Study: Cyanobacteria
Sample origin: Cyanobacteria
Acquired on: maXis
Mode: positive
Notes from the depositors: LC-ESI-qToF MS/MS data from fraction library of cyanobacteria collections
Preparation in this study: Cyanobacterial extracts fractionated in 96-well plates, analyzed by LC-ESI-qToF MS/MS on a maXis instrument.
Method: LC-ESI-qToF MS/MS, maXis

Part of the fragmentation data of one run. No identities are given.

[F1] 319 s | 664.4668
strong (>30%): 121.0619 160.9561 177.0877 338.2664 339.2645 352.1736 356.8346 394.0992 408.1760 564.2580 606.7258 630.6870 635.2736 636.1311 654.8067 664.4615
medium (5-30%): 141.0565 219.1321 339.9833 341.2063 350.1883 588.8312

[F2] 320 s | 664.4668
strong (>30%): 99.0779 135.0802 142.9370 165.0901 177.1172 233.2030 277.2155 326.1220 338.2698 339.1577 350.2270 352.2671 397.2344 511.1433 534.1943 544.6396 551.6514 575.7795 597.2258 611.7016 647.4642 661.4589

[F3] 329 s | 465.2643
strong (>30%): 465.2619
medium (5-30%): 318.1470 365.1442 366.1412 369.1836 383.1592 389.1049 397.1713 401.1673 402.1642 406.1743 419.1753 420.1802 424.1796 425.1879 437.2500 440.1561 442.1507 442.1895 443.1132 455.1819
weak (<5%): 289.1414

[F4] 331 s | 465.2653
strong (>30%): 465.2615
medium (5-30%): 255.1457 365.1447 379.0948 383.1564 401.1635 419.1765 420.1814 422.1647 424.1797 437.1915 438.1912 440.1507 441.1596 442.1920 443.1936 460.2103
weak (<5%): 381.1106 392.1740 399.1406 423.1716 463.3157

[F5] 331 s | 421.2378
strong (>30%): 421.2341
medium (5-30%): 145.0144 149.0197 201.9806 255.1415 263.1237 277.1044 301.1992 318.1894 321.1104 326.1976 329.8309 336.1454 345.1696 350.2086 353.1396 376.3025 383.1544 401.1632 403.2301 413.1324 419.1787

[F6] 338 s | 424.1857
strong (>30%): 315.1803 401.1703
medium (5-30%): 91.0585 121.0648 133.0853 147.0756 165.0909 209.1160 277.2129 321.2409 365.1474 383.1565 384.1490 385.1734 387.7574 392.1726 402.1644 419.1782 420.1873 421.2294 422.2367 424.1808

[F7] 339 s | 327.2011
strong (>30%): 185.0280 327.1983
medium (5-30%): 104.0635 105.0710 169.0349 186.0291 199.0396 200.0567 227.0755 241.0855 251.1647 257.1204 271.1399 273.0617 275.1208 275.1571 285.1530 291.1777 293.2711 299.1674 303.1670 317.1754

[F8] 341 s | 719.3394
strong (>30%): 371.1638 719.3358
medium (5-30%): 158.0962 270.2377 277.0087 296.0482 349.0184 372.1671 373.1648 376.2413 389.1648 400.2472 442.1535 456.1380 482.2573 485.2726 579.7124 586.9797 611.1221 651.4110 676.8414 711.3467

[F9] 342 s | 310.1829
strong (>30%): 310.1815
medium (5-30%): 135.0526 150.9182 161.1028 173.8350 235.1149 245.0585 250.0650 255.0777 255.8888 262.0823 267.1418 268.0696 291.2738
weak (<5%): 308.1888

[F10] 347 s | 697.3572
strong (>30%): 371.1636 372.1607
medium (5-30%): 150.1297 225.8227 270.2507 281.1408 311.2563 319.9315 350.9430 373.1616 389.1694 425.1635 439.1415 444.5040 536.9400 556.2752 569.1290 573.7100 581.4289 612.0521 651.0858 695.3817

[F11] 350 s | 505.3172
strong (>30%): 505.3127
medium (5-30%): 249.1094 283.1497 312.0255 371.1682 371.7155 372.1645 381.1191 401.1739 415.1774 422.1338 422.1733 424.1792 434.1916 439.1485 440.1540 442.1974 456.2071 457.2091 472.2558 478.5845 503.3352

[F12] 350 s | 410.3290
strong (>30%): 371.1636
medium (5-30%): 88.9741 135.0503 155.0583 255.2254 256.2392 286.0671 293.1278 323.2181 367.1448 368.6678 372.1664 373.1595 381.7228 395.2741 407.2628 407.3007 408.2698 410.3275

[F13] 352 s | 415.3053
strong (>30%): 415.3043
medium (5-30%): 107.0381 119.0843 125.0109 249.2445 271.1773 293.1397 300.1299 305.1252 309.7765 333.0735 333.2224 363.0535 369.6773 371.1646 372.1665 373.1592 374.1546 380.1848 401.1544 412.4254 413.2514

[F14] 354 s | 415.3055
strong (>30%): 415.3045
medium (5-30%): 116.0700 261.2747 331.9307 371.1612 372.1676 373.1568
weak (<5%): 213.8710 223.1187 243.7583 261.9087 272.1615 278.7737 297.2068 313.1763 315.2174 332.9684 340.9756 352.3575 374.1792 412.2274 413.1928

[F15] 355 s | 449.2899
strong (>30%): 449.2877
medium (5-30%): 401.1655 419.1804
weak (<5%): 186.0887 294.1068 351.4020 365.1482 366.1523 383.1572 384.1564 385.1798 393.6580 402.1584 403.1648 408.2173 409.8030 413.1818 420.1752 424.1865 430.2043 433.1242 442.1927

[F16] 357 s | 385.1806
strong (>30%): 385.1791
medium (5-30%): 226.1011 271.1535 341.2159 342.2202 383.1836
weak (<5%): 121.0671 185.0189 209.0558 215.0600 218.8794 226.2118 227.1346 233.2059 270.2476 302.9221 303.1611 329.0438 359.2246 361.0355 366.0820 367.1794

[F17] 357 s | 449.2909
strong (>30%): 449.2874
medium (5-30%): 337.1621 365.1447 385.1696 401.1652 419.1786 437.1852
weak (<5%): 127.0350 155.0658 247.8266 259.0343 268.0244 308.1152 347.7705 349.1710 366.1559 384.1613 390.2972 390.9894 402.1660 421.1674 428.1953

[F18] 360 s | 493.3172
strong (>30%): 493.3117
medium (5-30%): 127.0395 155.0634 242.9885 243.1281 264.1680 331.2748 339.6798 365.1418 368.1433 383.1592 384.1571 385.1761 401.1653 411.1859 424.1960 430.1598 437.1175 442.2165 464.2235 467.1523 491.4171

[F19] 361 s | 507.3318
strong (>30%): 433.1928 505.3144 507.3291
medium (5-30%): 127.0350 131.9739 133.1057 141.0521 226.0562 364.0326 379.1627 397.1684 398.1846 400.1598 415.1859 416.1859 420.1873 423.2307 438.1937 442.1767 456.2090 474.2263 500.8578

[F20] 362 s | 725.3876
strong (>30%): 385.1783 386.1827
medium (5-30%): 205.0698 240.7601 249.1378 387.1823 389.1736 403.1869 408.3237 410.8308 411.1899 417.2082 433.1987 441.2377 521.1492 523.1002 541.8208 566.7913 604.0246 610.7534 683.1829 722.5471

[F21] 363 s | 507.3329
strong (>30%): 507.3285
medium (5-30%): 415.1806 417.1820 433.1929 434.1885 456.2111 505.3169
weak (<5%): 201.0431 243.1165 259.1141 383.1545 429.1986 438.1933 439.1984 447.1472 451.2509 457.2071 461.6886 465.7218 491.2269 495.7360 498.5580

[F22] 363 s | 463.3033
strong (>30%): 379.1585 433.1931 461.2864 463.3034
medium (5-30%): 171.0617 199.1234 337.1667 381.1776 385.1778 397.1691 401.1680 409.1660 415.1790 416.1868 426.6930 427.1929 434.1928 438.2022 451.2093 452.2110 456.2140 458.1805

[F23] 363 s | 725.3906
strong (>30%): 385.1773 386.1769
medium (5-30%): 226.9480 300.2438 384.8321 385.2292 387.1717 392.3008 403.1904 426.2204 565.0586 589.1369 651.3705 653.1392
weak (<5%): 292.2327 329.1521 371.1504 383.1809 383.9542 417.2082 541.0336 700.8505

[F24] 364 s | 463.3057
strong (>30%): 463.3032
medium (5-30%): 379.1591 385.1786 397.1700 415.1806 433.1896 434.1916 435.1990 438.2007 456.2063 461.2863
weak (<5%): 215.0854 337.1615 363.1876 380.1715 398.1708 416.1870 426.6883 436.1965 439.1980 451.2126 454.2786

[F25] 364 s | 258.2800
strong (>30%): 258.2781
medium (5-30%): 91.9857 122.0539 167.0857 224.2080 236.1355 241.2699 249.1473 256.2664 256.2989

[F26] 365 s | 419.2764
strong (>30%): 419.2755
medium (5-30%): 155.0163 199.1010 213.0889 222.9790 227.2038 228.2005 272.2271 287.1893 301.2032 323.2434 331.1698 364.8799 377.1955 377.2844 379.1653 380.1618 385.1484 397.1791 401.1735 415.7137 417.2626

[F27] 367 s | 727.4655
strong (>30%): 385.1776 386.1859 727.4587
medium (5-30%): 387.1751 403.1814
weak (<5%): 130.8628 135.0549 165.0877 283.2199 301.1786 309.1777 362.4393 379.8665 385.1128 385.7730 418.8799 422.0628 428.2299 532.2466 627.1496 641.3475 655.3883

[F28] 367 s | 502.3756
strong (>30%): 379.1611 397.1697 415.1809 420.1896 433.1920 438.1983 456.2075 457.2074
medium (5-30%): 359.2016 380.1664 381.1613 401.1731 416.1871 417.1862 434.1969 435.1996 437.3250 451.2011 453.2034 458.2084 474.2180 485.3442

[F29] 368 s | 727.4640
strong (>30%): 385.1765 727.4583
medium (5-30%): 386.1829 387.1701 388.1776 403.1937 404.1936
weak (<5%): 100.1225 121.9657 133.0847 163.9109 199.0949 259.0562 298.9619 341.0374 385.0304 389.1728 529.1883 689.4271 721.3105 724.5048 724.8905

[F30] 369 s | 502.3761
strong (>30%): 379.1578 397.1707 415.1832 433.1931 434.1917 438.1979 456.2086
medium (5-30%): 359.2039 380.1632 381.1574 398.1709 416.1878 420.1856 421.1928 439.2015 451.2029 452.1940 457.2143 458.2066 474.2250 485.3428 486.3488

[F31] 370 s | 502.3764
strong (>30%): 379.1610 397.1691 415.1799 433.1897 434.1949 438.1960 456.2081 485.3474
medium (5-30%): 133.0883 359.2039 380.1642 398.1758 416.1831 420.1866 421.1848 435.1923 439.2047 451.2018 457.2139 481.1349 486.3477 502.3738

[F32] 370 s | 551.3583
strong (>30%): 551.3505
medium (5-30%): 171.0727 193.0511 199.0892 262.9203 378.7380 385.1787 396.7308 415.1855 433.1977 445.1118 459.1725 465.2391 473.1358 498.1970 507.2680 509.2375 517.7421 519.8407 526.2213 548.4067 549.3350

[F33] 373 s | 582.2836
strong (>30%): 582.2791
medium (5-30%): 142.1603 217.1017 229.1182 261.1330 277.1113 347.8927 385.1741 390.2930 399.1888 427.1847 461.2822 464.1888 488.2320 491.2001 503.8905 518.1370 526.2632 557.2283 572.2904 579.3360 580.3305

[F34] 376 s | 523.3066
strong (>30%): 523.3023
medium (5-30%): 179.9836 187.0763 270.2474 333.1933 360.2983 379.1545 379.1882 385.1749 386.1796 404.6784 415.1739 424.0768 433.1910 453.1657 456.4141 475.2426 479.2568 486.3035 511.1576 520.3277 521.7721

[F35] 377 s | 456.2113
strong (>30%): 315.1798 441.3207 442.3242
medium (5-30%): 133.1147 149.1365 204.1473 209.0758 227.1254 291.2264 291.8141 373.9672 385.1802 386.1745 397.1682 410.3103 415.1857 425.4138 430.7044 433.1923 439.1973 442.2370 454.4903

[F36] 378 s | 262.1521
strong (>30%): 262.1508
medium (5-30%): 139.0573 145.0156 159.0384 189.0410 233.0674 240.1373 242.1236 249.1420
weak (<5%): 100.9907 126.0432 133.0688 141.0544 146.0517 153.0674 173.0935 180.7798 207.0570 219.0953 241.1337 244.8748 260.1659

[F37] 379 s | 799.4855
strong (>30%): 799.4797
medium (5-30%): 385.1780 397.1692 415.1779 737.3612 755.3748
weak (<5%): 231.1771 267.0867 315.8830 405.2711 453.2184 474.0936 515.1335 553.0928 739.4785 742.0999 744.3459 773.3929 786.7661 795.5331 796.5309 797.5535

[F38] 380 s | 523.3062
strong (>30%): 523.3041
medium (5-30%): 385.1783 453.1985 479.2680 520.3291 521.3032
weak (<5%): 101.0787 135.0202 182.8085 222.0319 276.0886 277.1543 362.9434 379.1843 386.1680 419.2874 437.1960 438.1911 453.1624 456.2113 499.1614 520.8159

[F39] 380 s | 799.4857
strong (>30%): 799.4803
weak (<5%): 136.0512 266.2223 285.1277 288.9182 333.0879 379.1583 415.1804 433.1888 447.2477 486.4658 538.5457 572.9188 625.7402 673.2269 720.7716 746.0950 756.3912 759.3730 765.3181 795.5200 796.7498

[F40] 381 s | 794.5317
strong (>30%): 177.1277 233.1891 277.2124 794.5236
medium (5-30%): 143.0776 147.0828 149.0952 211.1423 219.1178 259.2006 383.1939 385.1817 403.1865 419.2833 521.0853 602.0058 633.9507 636.3429 719.4953 741.5740 771.3527 774.4204

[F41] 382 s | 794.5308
strong (>30%): 277.2169 794.5240
medium (5-30%): 147.0828 175.0969 194.1284 199.0951 226.9459 233.1884 331.2020 383.1977 385.1689 413.2095 453.1737 498.3264 505.2984 565.2567 622.3348 736.4562 747.2151 773.4984 782.7576 790.5157

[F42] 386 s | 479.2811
strong (>30%): 415.1822 479.2749
medium (5-30%): 189.0902 227.7435 283.0356 306.0363 350.1639 374.6869 379.1636 380.2310 397.1639 433.1944 434.2543 435.2673 444.7259 449.2698 449.2993 451.2052 453.1714 454.1640 456.1975 477.2807

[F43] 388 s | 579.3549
strong (>30%): 579.3481
medium (5-30%): 200.0987 277.0912 285.1252 297.1171 329.1732 335.4162 353.1681 364.2068 373.6861 377.1988 381.1940 386.1717 430.9271 456.2310 478.3142 509.1166 517.2445 539.2799 547.3136 562.3577
weak (<5%): 396.3150

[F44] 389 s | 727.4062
strong (>30%): 385.1760 727.3995
medium (5-30%): 333.0152 386.1792 387.1682 403.1904 435.9070 667.0500 715.3536 725.4290
weak (<5%): 153.0920 302.2121 508.2101 517.0773 521.1818 522.1578 574.1339 599.2994 666.0379 680.7967 707.4768 711.4788

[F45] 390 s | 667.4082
strong (>30%): 667.4028
weak (<5%): 199.1007 216.9258 228.1342 234.1974 241.1027 260.0760 262.9142 308.1219 329.1608 346.1540 417.2159 463.2930 513.4185 583.1238 609.4306 647.3182 664.5444 665.0145 665.3575 665.4055 665.9045

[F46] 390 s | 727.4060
strong (>30%): 385.1771 727.4050
medium (5-30%): 158.9681 189.0602 214.1212 226.9515 268.2881 290.1030 315.1819 383.1744 386.1759 387.1821 541.2553 600.4346 612.3374 620.4102 663.4727 665.1037 676.7529 689.9451 725.2234 725.4268

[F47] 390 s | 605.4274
strong (>30%): 605.4217
medium (5-30%): 185.0458 214.0658 291.1855 333.0770 339.2357 342.9588 352.0286 353.2917 364.2107 423.7940 431.8739 451.2002 498.2598 519.1293 523.2908 557.2469 562.3083 583.3208 595.5100 602.2939 602.7384

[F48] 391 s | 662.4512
strong (>30%): 662.4462
medium (5-30%): 87.0419 121.0468 135.0757 147.0796 165.0944 175.0995 178.1315 191.1125 233.1886 234.1923 241.1066 253.1553 259.2006 277.2156 286.2354 353.1850 365.1950 409.2951 551.3577 599.7716 645.4213

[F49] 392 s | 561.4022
strong (>30%): 561.3979
medium (5-30%): 122.9458 201.1220 221.1403 302.1189 305.2365 352.1631 379.1572 387.1775 399.3518 405.2711 428.2136 456.1974 477.7664 491.1736 497.2344 501.6060 502.1811 505.3254 523.5459 558.8267 559.3724

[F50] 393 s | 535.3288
strong (>30%): 535.3228
medium (5-30%): 170.0880 209.1218 215.0307 223.0026 249.0529 249.1785 279.2122 289.1281 298.2160 359.2640 364.8643 379.1482 415.1776 470.1545 479.4643 491.2369 509.2280 518.2683 520.0185 524.8307 533.2540

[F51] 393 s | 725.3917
strong (>30%): 385.1765
medium (5-30%): 139.1089 159.9633 287.1317 360.8954 367.1867 383.1797 386.1812 387.1878 397.1675 421.2171 427.2052 435.2718 453.1464 521.0173 521.1288 526.8523 598.3593 618.7510 642.3107 654.7519 723.3064

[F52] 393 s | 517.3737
strong (>30%): 517.3706
medium (5-30%): 113.0201 228.9465 326.3022 391.1063 393.1800 395.1436 397.1730 433.1814 436.1604 447.1993 453.1606 454.1676 454.2188 456.1998 483.1971 488.2364 491.3545 500.1985 510.8067 515.1597 515.3820

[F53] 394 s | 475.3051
strong (>30%): 473.3450
medium (5-30%): 454.1664
weak (<5%): 233.1753 265.1454 337.1596 387.9808 389.0909 392.3991 405.1830 410.1209 411.1875 415.1825 420.1864 432.9623 434.2842 435.2552 435.6787 444.1977 450.1649 457.9332 466.2233 472.4961

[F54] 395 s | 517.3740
strong (>30%): 517.3695
medium (5-30%): 277.2076 336.0329 379.1807 385.1753 386.1932 410.1212 413.1452 429.1987 438.1978 444.1728 448.2208 451.3143 453.1590 454.1682 454.2276 456.2048 470.2277 472.1749 474.1709 477.1840 495.1911

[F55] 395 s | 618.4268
strong (>30%): 618.4213
medium (5-30%): 123.0695 135.0527 147.0829 165.0981 202.0800 210.1216 233.1846 234.1915 271.1479 277.2199 329.1628 342.3071 383.1942 426.0341 447.7996 490.2834 525.0864 571.8100 586.8930 590.4659 601.3918

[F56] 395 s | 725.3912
strong (>30%): 385.1771
medium (5-30%): 113.0603 284.2627 287.3578 288.9185 363.1636 366.2228 385.0507 386.1823 387.1216 387.1776 404.2304 415.1962 492.2065 629.7344 666.7533 723.3282
weak (<5%): 375.1267 596.1073 639.3904 646.3116 707.4617

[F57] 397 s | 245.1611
strong (>30%): 245.1588
medium (5-30%): 117.0324 145.0184 161.0629 189.0468 191.9912 204.1560 207.1696 224.1456 233.0641
weak (<5%): 100.9887 101.9469 126.0433 135.0504 163.0232 195.8904 207.0551 208.0585 223.1435 242.1299

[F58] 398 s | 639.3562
strong (>30%): 639.3514
medium (5-30%): 133.0986 186.0460 233.0658 267.1516 385.1794 386.2187 418.8881 495.2906 589.2618 595.3399 602.4257
weak (<5%): 281.0840 297.2064 298.2537 358.1558 378.1464 386.1835 391.8905 496.3204 571.8617 637.3300

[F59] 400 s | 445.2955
strong (>30%): 445.2927
medium (5-30%): 205.2005 315.1933 366.3001 367.2917 369.2932 386.1774 423.7220 443.3292
weak (<5%): 123.0759 166.0939 245.1594 276.9917 285.1654 358.2669 385.1710 401.2903 413.2173 421.2697 422.1892 424.2361 443.0236

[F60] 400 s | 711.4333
strong (>30%): 366.2979
medium (5-30%): 367.3015 368.3022 711.4288
weak (<5%): 272.1576 332.9895 343.1353 371.1659 385.1773 424.9537 488.7723 515.1148 547.1644 661.3823
